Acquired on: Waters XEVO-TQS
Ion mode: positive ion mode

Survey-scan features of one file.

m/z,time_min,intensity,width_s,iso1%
516.362,4.85,5.5e7,13,-
760.043,4.85,5.1e7,22,-
516.554,4.85,4.3e7,19,-
516.490,4.85,4.2e7,13,-
516.682,4.85,3.9e7,19,-
516.426,4.85,3.9e7,16,-
516.618,4.85,3.8e7,16,-
538.830,4.90,7.5e7,13,-
538.702,4.90,7.3e7,13,-
538.766,4.90,6.6e7,13,-
538.894,4.90,6.5e7,13,-
538.958,4.90,6.3e7,13,-
539.022,4.90,6.3e7,13,-
538.638,4.90,6.1e7,13,-
620.762,4.90,6.1e7,13,-
702.693,4.90,6.0e7,13,-
620.890,4.90,6.0e7,13,-
620.698,4.90,5.8e7,13,-
293.017,4.90,5.7e7,19,-
620.826,4.90,5.7e7,13,-
539.086,4.90,5.6e7,13,-
538.574,4.90,5.6e7,13,-
292.825,4.90,5.5e7,13,-
620.634,4.90,5.4e7,13,-
620.954,4.90,5.2e7,13,-
292.889,4.90,5.1e7,16,-
292.697,4.90,4.8e7,16,-
292.633,4.90,4.5e7,13,-
292.569,4.90,4.0e7,13,-
128.997,4.96,7.1e7,25,-
128.933,4.96,6.9e7,22,-
129.061,4.96,6.7e7,25,-
128.869,4.96,6.6e7,25,-
129.125,4.96,6.4e7,22,-
128.805,4.96,6.2e7,25,-
128.741,4.96,6.2e7,22,-
129.189,4.96,5.6e7,25,-
128.677,4.96,5.4e7,25,-
292.953,4.96,5.0e7,19,-
128.613,4.96,4.8e7,22,-
293.081,4.96,4.8e7,19,-
292.761,4.96,4.7e7,19,-
128.549,4.96,4.5e7,22,-
293.145,4.96,4.1e7,13,-
129.253,4.96,3.9e7,25,-
128.485,5.01,2.6e7,25,-
485.764,5.01,1.7e7,152,-
487.557,5.12,2.3e7,171,-
486.917,5.12,2.3e7,165,-
139.881,5.27,2.4e7,104,-
140.073,5.27,2.2e7,108,-
140.201,5.27,2.2e7,108,-
139.753,5.33,2.3e7,92,-
457.727,5.33,2.1e7,161,-
139.625,5.33,1.7e7,98,-
140.265,5.33,1.5e7,117,-
487.045,5.38,2.6e7,168,-
139.945,5.38,2.5e7,98,-
140.137,5.38,2.1e7,108,-
513.737,5.38,1.5e7,130,-
140.009,5.43,2.2e7,111,-
487.365,5.48,2.9e7,149,-
139.689,5.48,2.0e7,95,-
487.685,5.48,1.8e7,174,-
246.796,5.64,5.6e7,13,-
246.924,5.64,5.6e7,13,-
246.860,5.64,5.2e7,13,-
246.732,5.64,5.1e7,13,-
247.052,5.64,5.0e7,13,-
247.116,5.64,5.0e7,16,-
247.180,5.64,5.0e7,13,-
246.988,5.64,4.9e7,13,-
246.668,5.64,4.8e7,13,-
247.244,5.64,4.1e7,9,-
246.604,5.64,3.4e7,13,-
247.308,5.64,3.4e7,9,-
139.817,5.70,2.2e7,108,-
487.621,5.75,2.3e7,149,-
487.749,6.43,1.5e7,171,-
216.130,6.91,1.3e8,13,-
237.961,6.91,3.7e7,13,-
237.897,6.91,3.7e7,16,-
238.025,6.91,3.6e7,19,-
238.217,6.91,3.4e7,19,-
216.194,6.96,1.3e8,13,-
216.066,6.96,1.3e8,13,-
216.002,6.96,1.3e8,13,-
215.938,6.96,1.3e8,13,-
215.810,6.96,1.3e8,13,-
215.874,6.96,1.3e8,13,-
216.258,6.96,1.3e8,13,-
215.746,6.96,1.2e8,13,-
215.682,6.96,1.2e8,13,-
216.322,6.96,1.2e8,13,-
215.618,6.96,9.7e7,13,-
198.141,6.96,7.6e7,13,-
198.013,6.96,7.0e7,13,-
197.821,6.96,6.6e7,13,-
117.921,7.65,2.3e7,173,-
117.729,7.65,1.7e7,160,-
